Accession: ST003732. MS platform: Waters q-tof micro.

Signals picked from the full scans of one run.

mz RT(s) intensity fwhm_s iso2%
816.586 302 6.1e3 3 -
562.517 302 5.9e3 3 -
732.597 302 2.8e3 1 -
762.518 302 1.4e3 2 -
809.638 302 5.3e3 2 -
781.584 302 3.0e3 2 -
851.624 302 3.8e3 1 -
522.527 302 2.8e3 3 -
876.654 302 1.4e3 2 -
808.630 303 2.9e3 3 -
799.606 303 2.1e3 3 -
841.571 303 1.5e3 6 -
902.589 303 1.4e3 4 -
784.563 303 1.8e3 2 -
605.547 303 2.9e3 4 -
852.636 303 1.4e3 4 -
767.539 303 4.2e3 2 -
788.540 303 2.5e3 4 -
816.626 303 2.3e3 1 -
804.640 303 2.1e3 2 -
840.564 303 2.3e3 2 -
791.563 304 7.7e3 5 -
772.574 304 7.3e3 2 -
756.541 304 7.0e3 2 -
733.614 304 5.6e3 1 -
629.550 304 2.5e3 5 -
864.559 304 1.8e3 1 -
811.600 304 1.4e3 3 -
860.613 304 9.6e3 4 -
758.597 304 4.1e3 3 -
811.669 304 3.1e3 3 -
876.591 304 2.6e3 3 -
786.532 304 2.2e3 2 -
836.542 304 1.4e3 3 -
798.658 304 2.6e3 2 -
842.648 304 1.7e3 2 -
839.553 304 2.0e3 3 -
890.589 304 1.4e3 1 -
810.673 304 1.4e3 2 -
732.555 304 5.2e3 3 -
842.576 304 2.6e3 2 -
762.534 304 1.9e3 1 -
793.591 304 1.7e3 1 -
757.555 305 5.7e3 3 -
846.603 305 3.8e3 3 -
816.571 305 2.4e3 2 -
832.649 305 2.2e3 3 -
792.560 305 6.3e3 2 -
864.568 305 3.5e3 2 -
809.590 305 3.4e3 2 -
804.590 305 1.8e3 1 -
812.542 305 4.8e3 3 40
876.602 305 1.6e3 1 -
706.537 305 2.2e3 3 -
848.650 306 5.9e3 4 -
1156.396 306 1.5e3 3 -
781.592 306 6.2e3 3 -
810.627 306 4.3e3 2 -
836.578 306 6.3e3 1 -
765.562 306 1.6e3 3 -
888.650 306 9.0e3 2 -
1142.378 306 1.6e3 2 -
832.635 306 1.4e3 1 -
844.619 306 5.7e3 3 -
804.638 306 2.1e3 2 -
835.591 306 2.0e3 2 -
764.555 306 1.9e3 2 -
818.603 307 7.8e3 3 -
836.562 307 3.1e3 1 -
777.549 307 2.1e3 2 -
747.259 307 1.4e3 3 -
799.630 307 5.7e3 4 -
1128.377 307 2.8e3 3 -
613.557 307 2.2e3 3 -
1126.049 307 3.2e3 3 35
890.656 307 2.1e3 1 -
516.514 307 5.4e3 2 -
810.637 307 4.5e3 3 -
1142.398 307 1.9e3 3 -
747.533 307 1.7e3 4 -
1141.381 307 1.6e3 4 -
821.580 307 1.6e3 1 -
721.091 308 3.0e3 2 -
719.530 308 1.9e3 2 -
721.383 308 1.4e3 2 -
537.536 308 2.8e3 3 -
721.236 308 2.4e3 2 -
1102.875 308 1.3e3 1 -
776.610 308 5.6e3 4 -
653.550 308 3.4e3 2 -
834.598 308 1.9e3 1 -
816.554 308 6.5e3 4 -
808.614 308 4.4e3 4 -
838.552 308 2.4e3 3 -
811.566 308 1.7e3 5 -
751.624 308 1.4e3 1 -
1116.879 308 1.4e3 2 -
810.568 309 4.9e3 4 -
863.635 309 4.4e3 3 -
1115.375 309 3.3e3 3 -
914.655 309 1.9e3 3 -
1141.889 309 1.9e3 4 -
836.571 309 4.4e3 3 -
848.609 309 1.3e3 1 -
862.632 309 8.6e3 2 -
817.548 309 1.8e3 1 -
914.667 309 1.7e3 2 -
867.642 309 1.5e3 2 -
703.573 309 1.4e3 5 -
718.536 309 3.9e3 1 -
886.629 309 2.4e3 6 -
1174.883 309 1.3e3 2 -
808.568 310 3.1e3 2 -
806.612 310 2.0e3 2 -
629.550 310 7.6e3 3 -
746.528 310 2.0e3 1 -
814.545 310 1.9e3 3 -
840.559 310 1.6e3 3 -
808.518 310 1.5e3 3 -
800.551 310 8.8e3 2 -
804.591 310 8.3e3 3 -
745.586 310 5.8e3 1 -
876.588 310 5.3e3 2 21
814.530 310 1.7e3 5 -
510.299 310 1.3e3 3 -
745.557 310 8.8e3 1 -
793.558 310 6.5e3 4 -
719.542 310 2.4e3 2 -
635.538 310 2.2e3 1 -
928.605 310 2.2e3 2 21
643.527 310 1.9e3 3 -
777.611 310 1.7e3 3 -
834.582 310 1.3e3 2 -
660.557 311 8.2e3 3 -
392.292 311 6.1e3 3 -
634.541 311 6.1e3 3 -
808.588 311 6.1e3 4 -
637.556 311 3.1e3 2 -
785.638 311 1.6e3 3 -
536.527 311 1.6e3 2 -
863.611 311 1.5e3 2 -
611.543 311 6.2e3 6 -
484.283 311 4.2e3 3 -
361.273 311 2.5e3 2 -
762.531 311 2.3e3 4 -
617.515 311 2.1e3 3 -
896.685 311 1.4e3 3 -
828.640 312 3.5e3 7 -
818.561 312 3.2e3 2 -
655.567 312 2.2e3 3 -
686.576 312 1.9e3 4 -
708.507 312 1.3e3 2 -
824.618 312 1.9e3 1 -
643.539 312 1.7e3 1 -
681.487 312 1.6e3 4 -
639.499 312 1.4e3 2 -
818.580 312 5.4e3 5 -
745.567 312 5.3e3 4 -
805.608 312 2.4e3 2 -
617.549 312 2.3e3 3 -
633.584 312 1.6e3 2 -
805.565 312 1.3e3 1 -
390.278 312 3.4e3 4 -
849.626 312 1.8e3 4 -
819.562 312 1.4e3 3 -
436.283 312 1.4e3 4 -
665.507 313 2.2e3 4 -
819.609 313 2.2e3 1 -
850.575 313 4.4e3 2 26
750.542 313 4.1e3 5 -
523.472 313 3.9e3 3 -
558.503 313 1.6e3 2 -
719.556 313 1.3e3 2 -
561.524 313 9.4e3 3 -
755.541 313 5.1e3 2 -
558.514 313 2.1e3 2 -
842.622 313 1.6e3 1 -
591.535 313 7.3e3 3 -
364.262 313 6.4e3 3 -
848.621 313 4.4e3 2 -
285.243 313 4.0e3 3 -
698.511 313 2.2e3 2 -
746.492 313 1.7e3 3 -
579.434 313 1.6e3 3 -
852.648 314 9.7e3 4 -
462.297 314 4.2e3 3 -
736.554 314 1.6e3 3 -
776.518 314 1.5e3 1 -
940.674 314 1.5e3 2 -
339.291 314 7.8e3 4 -
563.466 314 4.0e3 2 -
841.575 314 1.6e3 2 -
664.457 314 5.0e3 8 -
592.539 314 3.3e3 3 -
567.495 314 2.9e3 2 -
746.512 314 2.7e3 3 -
816.617 314 2.1e3 1 -
593.518 314 2.1e3 4 -
816.556 314 1.4e3 4 -
842.589 314 1.3e3 2 -
846.605 314 5.2e3 2 -
751.543 314 2.2e3 4 -
102.128 314 1.9e3 6 -
849.641 314 3.1e3 2 -
708.511 314 2.6e3 3 -
874.636 314 1.7e3 3 -
854.652 314 1.6e3 5 -
575.508 315 6.4e3 4 -
853.652 315 6.2e3 3 -
524.541 315 5.6e3 2 -
610.542 315 9.4e3 3 -
665.460 315 1.6e3 4 -
765.624 315 1.4e3 3 -
631.470 315 8.7e3 2 -
612.553 315 2.3e3 1 -
848.650 315 8.5e3 3 23
775.620 315 4.8e3 2 -
149.024 315 3.2e3 7 -
721.506 315 2.8e3 2 -
576.512 315 2.6e3 4 -
525.540 315 2.1e3 2 -
338.343 315 1.9e3 8 -
792.587 315 3.7e3 2 -
862.596 315 1.9e3 1 -
806.589 315 1.3e3 3 -
820.612 316 7.5e3 1 -
802.571 316 4.2e3 2 -
726.536 316 3.7e3 6 -
731.574 316 2.1e3 3 -
912.653 316 1.7e3 3 22
821.646 316 1.7e3 2 -
550.487 316 1.6e3 1 -
886.630 316 3.2e3 2 26
844.594 316 2.3e3 1 -
892.670 316 2.2e3 4 -
842.576 316 1.6e3 3 -
904.607 316 3.8e3 1 -
563.533 316 1.9e3 4 -
872.677 316 1.5e3 2 -
894.576 316 1.4e3 1 -
850.624 316 1.4e3 3 -
777.555 316 2.8e3 2 -
793.598 316 2.3e3 3 -
872.689 316 1.3e3 4 -
878.589 317 8.9e3 3 18
776.558 317 7.2e3 2 -
846.670 317 5.0e3 4 -
821.599 317 3.6e3 2 -
853.585 317 3.1e3 2 -
844.607 317 2.1e3 2 -
814.546 317 2.1e3 4 -
613.555 317 1.9e3 3 -
758.585 317 1.1e4 1 -
808.620 317 3.1e3 3 -
840.557 317 2.8e3 2 -
842.592 317 1.5e3 2 -
679.542 317 3.5e3 2 -
731.584 317 3.0e3 2 -
782.570 317 2.9e3 1 -
834.534 317 2.1e3 2 -
829.580 317 1.6e3 4 -
678.545 318 9.9e3 2 -
788.536 318 3.1e3 3 -
818.653 318 2.8e3 6 -
731.576 318 1.9e3 2 -
655.568 318 1.0e4 3 12
759.583 318 2.5e3 1 -
916.684 318 1.9e3 2 -
789.468 318 1.7e3 2 -
789.773 318 1.6e3 2 -
563.535 318 1.3e3 2 -
852.651 318 3.9e3 2 -
804.593 318 3.4e3 4 -
554.554 318 2.9e3 2 -
807.636 319 2.0e3 3 -
891.659 319 2.0e3 2 -
1192.882 319 1.3e3 1 -
774.614 319 2.4e3 2 -
768.600 319 1.5e3 1 -
758.605 319 5.3e3 2 -
788.522 319 4.6e3 3 -
820.650 319 2.0e3 2 -
703.566 319 1.7e3 2 -
703.537 319 1.5e3 2 -
732.551 319 3.3e3 2 -
1178.896 319 3.2e3 2 -
636.555 319 2.2e3 4 -
781.589 319 2.0e3 3 -
1193.423 319 1.5e3 2 -
827.637 320 6.7e3 4 -
800.560 320 6.3e3 7 -
339.292 320 2.0e3 2 -
763.261 320 1.8e3 1 -
554.544 320 1.4e3 1 -
788.369 320 1.4e3 4 -
773.634 320 3.0e3 3 -
807.587 320 1.9e3 2 -
337.273 320 1.5e3 3 -
795.088 320 1.4e3 3 -
786.589 320 7.1e3 4 -
794.580 320 2.9e3 2 -
787.602 320 2.5e3 3 -
789.938 320 1.9e3 4 -
1178.389 320 1.8e3 3 -
732.564 320 3.9e3 3 -
758.566 320 3.2e3 2 -
793.631 320 2.1e3 6 -
793.556 320 2.1e3 1 -
1179.891 320 1.5e3 2 -
1191.399 321 4.0e3 5 -
1193.397 321 1.6e3 1 -
740.561 321 1.3e3 3 -
629.551 321 6.3e3 2 -
822.624 321 4.6e3 1 -
789.447 321 2.9e3 2 -
789.886 321 2.6e3 3 -
1192.901 321 2.4e3 3 -
766.565 321 1.5e3 3 -
798.095 321 1.5e3 3 -
792.556 321 1.1e4 3 -
807.598 321 2.8e3 5 -
790.462 321 2.5e3 2 -
787.594 321 1.6e3 4 -
811.102 321 3.0e3 3 -
774.592 321 1.3e3 2 -
848.672 322 1.9e3 2 -
872.563 322 1.5e3 3 -
894.560 322 1.5e3 4 -
946.575 322 1.4e3 4 -
846.649 322 1.1e4 3 -
851.687 322 1.4e3 2 -
833.652 323 6.7e3 5 -
313.272 323 1.4e3 2 -
781.612 323 4.7e3 4 -
850.678 323 1.9e3 4 -
818.582 323 1.6e3 1 -
895.580 323 1.5e3 1 -
768.574 323 3.8e3 2 -
818.639 323 2.0e3 2 -
824.106 323 1.3e3 3 -
852.588 323 9.5e3 3 -
807.635 323 5.7e3 3 -
850.640 323 1.9e3 2 -
838.552 323 1.4e3 4 -
848.624 324 4.4e3 2 -
874.668 324 2.6e3 3 -
844.617 324 5.6e3 2 -
904.605 324 4.6e3 3 -
843.659 324 2.6e3 6 -
696.652 324 4.4e3 2 -
808.634 324 4.0e3 2 -
839.629 324 3.4e3 2 -
872.683 324 2.2e3 4 -
860.599 324 1.6e3 3 -
548.541 324 8.7e3 2 14
757.591 324 4.7e3 5 -
758.579 324 3.9e3 3 -
828.586 324 3.8e3 2 -
818.657 324 2.4e3 4 -
916.679 324 2.3e3 3 -
891.667 324 1.5e3 4 -
834.656 324 4.2e3 6 -
566.551 324 2.3e3 2 -
728.577 324 1.7e3 1 -
930.620 324 1.6e3 2 -
708.521 324 1.6e3 2 -
846.667 325 4.7e3 1 -
849.633 325 4.7e3 3 -
588.534 325 3.0e3 3 -
732.554 325 2.2e3 2 -
604.505 325 1.3e3 2 -
862.630 325 1.1e4 4 -
844.588 325 5.7e3 2 -
636.554 325 3.5e3 4 -
853.651 325 2.1e3 2 -
806.599 325 2.1e3 4 -
794.608 325 1.8e3 1 -
793.579 325 1.4e3 1 -
782.603 325 9.3e3 5 -
551.378 325 3.7e3 4 -
102.128 325 2.2e3 5 -
801.560 325 1.8e3 1 -
889.646 325 1.6e3 2 -
872.655 325 1.5e3 2 -
641.512 325 3.0e3 2 -
149.024 325 2.9e3 5 -
778.570 325 2.7e3 2 -
619.530 325 1.4e3 2 -
794.570 326 6.4e3 3 -
800.630 326 4.2e3 2 -
657.485 326 2.2e3 2 -
802.565 326 2.1e3 3 47
708.511 326 2.1e3 4 -
852.646 326 4.6e3 2 -
888.640 326 2.9e3 3 -
662.572 326 2.8e3 3 -
783.591 326 2.7e3 2 -
626.593 326 1.7e3 2 -
667.520 326 1.4e3 2 -
776.549 326 4.8e3 3 -
